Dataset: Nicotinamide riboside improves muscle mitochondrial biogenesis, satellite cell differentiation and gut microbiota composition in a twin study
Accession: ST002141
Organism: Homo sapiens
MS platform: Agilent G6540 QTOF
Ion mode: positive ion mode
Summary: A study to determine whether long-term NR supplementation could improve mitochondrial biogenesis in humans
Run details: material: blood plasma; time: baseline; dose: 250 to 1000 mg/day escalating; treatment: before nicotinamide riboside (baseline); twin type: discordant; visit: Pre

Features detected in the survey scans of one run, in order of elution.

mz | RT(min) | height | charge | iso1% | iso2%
150.127 | 2.21 | 5.3e2 | - | - | -
230.140 | 2.21 | 4.7e2 | - | - | -
325.198 | 2.21 | 4.5e2 | - | - | -
394.167 | 2.22 | 4.9e2 | - | - | -
659.514 | 2.22 | 4.9e2 | - | - | -
203.065 | 2.22 | 4.7e2 | - | - | -
498.259 | 2.23 | 1.1e3 | - | - | -
707.491 | 2.23 | 6.7e2 | - | - | -
325.203 | 2.24 | 5.8e2 | - | - | -
229.201 | 2.24 | 5.5e2 | - | - | -
365.346 | 2.24 | 5.0e2 | - | - | -
352.309 | 2.24 | 3.9e2 | - | - | -
271.094 | 2.25 | 1.7e3 | - | - | -
372.275 | 2.25 | 4.8e2 | - | - | -
452.278 | 2.26 | 1.2e3 | - | - | -
224.129 | 2.26 | 7.5e2 | - | - | -
672.524 | 2.26 | 4.9e2 | - | - | -
227.176 | 2.27 | 1.3e3 | - | - | -
242.221 | 2.27 | 7.6e2 | - | - | -
474.259 | 2.27 | 6.0e2 | - | - | -
171.150 | 2.27 | 5.6e2 | - | - | -
214.179 | 2.27 | 4.9e2 | - | - | -
334.139 | 2.27 | 4.6e2 | - | - | -
340.351 | 2.27 | 4.1e2 | - | - | -
658.359 | 2.28 | 2.3e3 | 1 | 34 | -
482.326 | 2.28 | 2.0e3 | 1 | 38 | -
336.315 | 2.28 | 1.2e3 | - | - | -
659.361 | 2.28 | 1.0e3 | - | - | -
226.180 | 2.28 | 6.2e2 | - | - | -
760.582 | 2.28 | 5.3e2 | - | - | -
347.317 | 2.28 | 5.0e2 | - | - | -
296.149 | 2.29 | 9.0e2 | - | - | -
322.285 | 2.29 | 7.5e2 | - | - | -
299.138 | 2.29 | 7.3e2 | - | - | -
90.935 | 2.29 | 5.3e2 | - | - | -
90.091 | 2.30 | 1.7e3 | - | - | -
299.141 | 2.30 | 8.0e2 | - | - | -
333.298 | 2.30 | 6.5e2 | - | - | -
176.144 | 2.30 | 4.3e2 | - | - | -
280.239 | 2.30 | 3.9e2 | - | - | -
